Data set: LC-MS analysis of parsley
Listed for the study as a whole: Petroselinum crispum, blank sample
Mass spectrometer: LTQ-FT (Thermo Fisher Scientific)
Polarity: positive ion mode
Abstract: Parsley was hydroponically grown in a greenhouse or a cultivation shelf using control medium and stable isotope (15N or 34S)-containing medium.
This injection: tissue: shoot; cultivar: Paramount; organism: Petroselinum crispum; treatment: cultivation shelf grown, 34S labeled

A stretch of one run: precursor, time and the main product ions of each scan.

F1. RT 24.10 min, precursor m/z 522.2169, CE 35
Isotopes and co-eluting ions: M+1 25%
strong (>30%): 182.0589
medium (5-30%): 165.0092 390.2812 504.2783
weak (<5%): 372.2389

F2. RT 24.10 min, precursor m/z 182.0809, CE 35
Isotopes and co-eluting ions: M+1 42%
strong (>30%): 164.9676
medium (5-30%): 135.9831

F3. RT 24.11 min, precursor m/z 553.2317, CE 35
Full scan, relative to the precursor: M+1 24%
strong (>30%): 182.0223 183.0943
medium (5-30%): 164.9945 239.7383 166.0071 371.7404 516.9206 209.9425 435.0823
weak (<5%): 535.1299 238.9559 544.3676 208.8622 369.6848 421.1318 488.8314 417.4473 259.9194 225.1753 376.2292 423.1641 395.3788 162.8797

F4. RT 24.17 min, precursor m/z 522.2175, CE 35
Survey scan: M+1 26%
strong (>30%): 182.0499
medium (5-30%): 390.2972 165.0368
weak (<5%): 503.7620 513.5070 314.1168 228.1136

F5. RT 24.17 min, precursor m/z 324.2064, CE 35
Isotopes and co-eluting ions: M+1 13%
strong (>30%): 268.1674
weak (<5%): 212.0463

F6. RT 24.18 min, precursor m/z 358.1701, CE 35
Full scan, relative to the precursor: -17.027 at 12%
strong (>30%): 151.0533 340.6710 295.0089
medium (5-30%): 312.8637 110.0275 208.7689 258.9958 196.0508 339.8807
weak (<5%): 294.2183 272.1365 178.1839 115.0243 225.9933 133.0881

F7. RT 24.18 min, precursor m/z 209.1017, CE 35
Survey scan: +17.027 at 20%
strong (>30%): 162.8542 191.0285
medium (5-30%): 167.9555 193.0370 191.9552 181.0573 200.0485 144.9151
weak (<5%): 167.0305 139.1009 173.1344 163.8121 177.0318 153.0784 149.1650 133.0320 150.0566 123.1219 165.1547 151.0897 97.0889

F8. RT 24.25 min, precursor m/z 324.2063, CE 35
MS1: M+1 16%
strong (>30%): 268.1559
weak (<5%): 212.0633

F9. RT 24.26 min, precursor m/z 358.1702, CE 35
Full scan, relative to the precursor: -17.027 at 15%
strong (>30%): 151.0469 294.9595 196.1242
medium (5-30%): 312.8795 178.0751 258.8401 208.7650 109.9881
weak (<5%): 339.3820 114.9841 133.0730 312.2677 272.2330

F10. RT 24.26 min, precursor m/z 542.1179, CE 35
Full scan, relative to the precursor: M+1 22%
strong (>30%): 338.0229 413.0779 339.1273 414.1053
medium (5-30%): 310.0826 525.2474 524.2195 321.1774 311.1277 233.0439
weak (<5%): 425.1180 322.1215 234.0867

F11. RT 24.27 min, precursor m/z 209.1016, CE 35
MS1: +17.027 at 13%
strong (>30%): 162.9032 190.9955
medium (5-30%): 181.0757 167.9412 144.9808 192.0767 192.9156
weak (<5%): 165.0519 176.8985 153.0459 83.9866 151.0612 125.0148 123.0460 138.0629 150.0500 173.0880

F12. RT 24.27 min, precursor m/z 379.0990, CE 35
strong (>30%): 360.9421 180.9828
medium (5-30%): 137.0470 333.1859 180.2093 261.0775 362.0721 343.2668 335.3131 314.8509 319.2452 280.3135 332.0401 289.1465 247.1455 291.0942 216.2100 298.2344 323.0341 351.3054
weak (<5%): 334.1952 358.3672 308.0809 297.1849 277.1175 324.9699 138.0523 181.9672 157.0689 263.0104 228.1841 290.1227 306.8473 281.0477 200.8888 325.7137

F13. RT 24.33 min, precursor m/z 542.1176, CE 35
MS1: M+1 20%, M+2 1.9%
strong (>30%): 338.0349 413.1986
medium (5-30%): 310.1580 524.2327 232.9922 321.0620

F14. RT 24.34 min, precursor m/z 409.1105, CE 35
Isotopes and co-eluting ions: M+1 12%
strong (>30%): 391.0781 211.0937 212.1152 277.8777 363.1087 291.1111 364.2791 402.2000
medium (5-30%): 277.0964 261.2350 349.4297 400.1410 285.2543 247.1276 390.2368 310.3587 262.2225 279.1233 245.2169 260.1847 319.0425 320.3789 345.0167 189.1367 246.0534 275.1666 367.8576 334.0439 374.1381 215.0464 359.0376 322.9379 321.1094 253.0585 333.3917 351.0504

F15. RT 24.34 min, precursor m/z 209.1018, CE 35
strong (>30%): 162.9113 190.9974
medium (5-30%): 167.9014 193.0550 177.0082 181.0477 167.0725 192.0819 153.0010 125.0717
weak (<5%): 145.1052 165.1751 135.0602 149.0777 147.0335 112.1357 84.0167 139.0481 186.2262

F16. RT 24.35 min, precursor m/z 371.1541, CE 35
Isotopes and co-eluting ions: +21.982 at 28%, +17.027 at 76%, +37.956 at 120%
strong (>30%): 353.2256 239.0188 209.0073 203.0993
medium (5-30%): 258.8986 351.2085 324.9769 192.0728 132.0825 335.0626 354.2491 327.2126 319.0792 294.7186 361.2076 336.3042 223.0308 241.2267 290.3578 339.3044 356.0424 245.2054 361.8299 129.0271 147.0276 285.2320 191.0621 162.9096
weak (<5%): 271.9564 228.2241 251.0577 283.2698 343.3384 355.3050 297.2047 167.1898

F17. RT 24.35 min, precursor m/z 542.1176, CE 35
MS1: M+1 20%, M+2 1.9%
strong (>30%): 338.0483 413.0615 339.1854 414.1319
medium (5-30%): 310.0762 524.2958 525.3232 233.0468
weak (<5%): 311.1649 321.0628 322.1418 234.1659

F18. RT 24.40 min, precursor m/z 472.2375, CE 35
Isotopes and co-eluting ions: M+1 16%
strong (>30%): 264.1662 454.1587 426.1834
medium (5-30%): 294.9903 339.2682 436.2252 341.2664 193.0485 368.2958 324.2396 174.1294 245.1384 340.1255 367.4444 431.0635 310.0538 357.3287 413.4478 318.2157 375.0927 246.3059 415.2786
weak (<5%): 395.2251 365.8472 452.1443 265.1426 259.0191 408.2079 145.1142 201.1180 323.1300 428.4046 374.3286 277.0594 293.7451 322.2473

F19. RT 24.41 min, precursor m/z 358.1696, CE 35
strong (>30%): 151.0618
medium (5-30%): 295.1413 196.1213 178.0282 313.0786 258.9553 147.9674 160.0691 208.7783
weak (<5%): 258.2388

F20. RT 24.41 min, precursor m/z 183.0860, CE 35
strong (>30%): 164.9473 146.9810 141.8423
medium (5-30%): 128.9477 166.0471
weak (<5%): 155.0617 68.9460 111.0435 99.0224

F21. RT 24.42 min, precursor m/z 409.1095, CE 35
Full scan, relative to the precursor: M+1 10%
strong (>30%): 391.1650 211.1264 278.1569 363.1956
medium (5-30%): 212.2126 365.4529 276.8759 305.0302 289.2386 247.1775 291.1339 347.1424 260.0713 389.8693 364.2787 271.2284 314.2775 377.9193 399.7865 206.2359 298.1899 373.3562 317.0909 362.2432 242.1534 250.0723 293.1263 334.2936 323.0727 261.0483 371.3456 282.9376 263.2022 201.0398 349.2647 350.1284

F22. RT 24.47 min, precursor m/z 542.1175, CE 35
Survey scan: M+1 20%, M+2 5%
strong (>30%): 338.0595 413.0536
medium (5-30%): 310.0410 524.2149 233.1041
weak (<5%): 321.1414

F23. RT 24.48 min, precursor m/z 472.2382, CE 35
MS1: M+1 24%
strong (>30%): 264.1147 294.7924
medium (5-30%): 454.4147 245.1804 455.3333 174.1881 425.9482 382.9317 132.0297 424.3969 324.1315 405.0482 358.1505
weak (<5%): 415.1724 310.2323 208.9277 379.9661 340.8856 292.1422 321.9914 392.7207 349.8546 195.0412 251.3103 359.2513 309.3295 205.0056 357.1403 435.9664 246.2253 279.0822 452.7870 146.0078 444.3088 211.1774 409.4011

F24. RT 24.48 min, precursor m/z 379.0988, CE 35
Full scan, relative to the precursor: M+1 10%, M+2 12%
strong (>30%): 181.0798 361.2274
medium (5-30%): 182.1347 333.0823 369.4495 247.0869 137.1276 360.0272 298.2946 319.2431 215.9664 342.3183 331.7681 370.3612 327.6693 297.1482 361.9732 312.2033
weak (<5%): 275.9381 335.3411 202.9686 341.1163 275.0067 163.1629 235.1464 274.0250 359.1243 343.1005 289.1276 263.1498 200.2023 280.1937 334.3043 364.0858 346.7157 313.1879

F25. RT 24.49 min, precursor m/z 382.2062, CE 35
strong (>30%): 132.0726
medium (5-30%): 253.1316 364.2901
weak (<5%): 236.0583 250.2904 220.2579 335.8763 307.0401

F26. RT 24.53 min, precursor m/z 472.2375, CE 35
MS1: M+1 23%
strong (>30%): 264.2029 245.1439 358.2358
medium (5-30%): 174.2045 294.9954 258.9103 426.1046 454.2345 361.7341 340.8796 359.1855 272.1236 227.0302 246.2486 368.3115 331.3359 367.3999 275.2257 424.8057 462.5351 455.9642
weak (<5%): 408.2038 293.8456 141.0604 355.3633 386.7957 344.2871 218.0205 379.1379 223.2284 373.3667 324.1569 343.0639 357.1047 422.8280 167.0352

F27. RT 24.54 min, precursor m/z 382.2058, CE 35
strong (>30%): 132.0438
medium (5-30%): 253.0975 364.0132
weak (<5%): 236.0810 213.1457 338.1756 249.0906 250.0627 316.1902

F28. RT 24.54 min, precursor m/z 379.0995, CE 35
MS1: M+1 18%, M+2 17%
strong (>30%): 180.9781 361.1618
medium (5-30%): 360.1526 182.0734 247.2019 179.9824 370.3994 351.3504 232.0146 331.8105 216.1845 350.2035
weak (<5%): 137.0592 333.3147 362.1013 307.1966 312.7963 334.2459 319.0614 274.7885 298.0853 279.2914 285.0882 335.1669 264.9012 343.1313 349.0641 280.8166 141.8600 295.2270 303.0246 332.7107 290.9790 317.0176 342.1292

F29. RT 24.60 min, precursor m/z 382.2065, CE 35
strong (>30%): 132.0102
medium (5-30%): 253.1645 364.2238 213.2131
weak (<5%): 294.2308 220.1328 373.8698 181.0289

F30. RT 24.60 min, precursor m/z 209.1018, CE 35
strong (>30%): 162.9099 191.0197
medium (5-30%): 167.9192 193.0639 192.0845 177.1182 166.9819 181.0654 145.0616
weak (<5%): 153.0184 165.1959 149.1260 164.0284 135.1135 159.0039 106.9934 195.0189 136.9721 145.8880
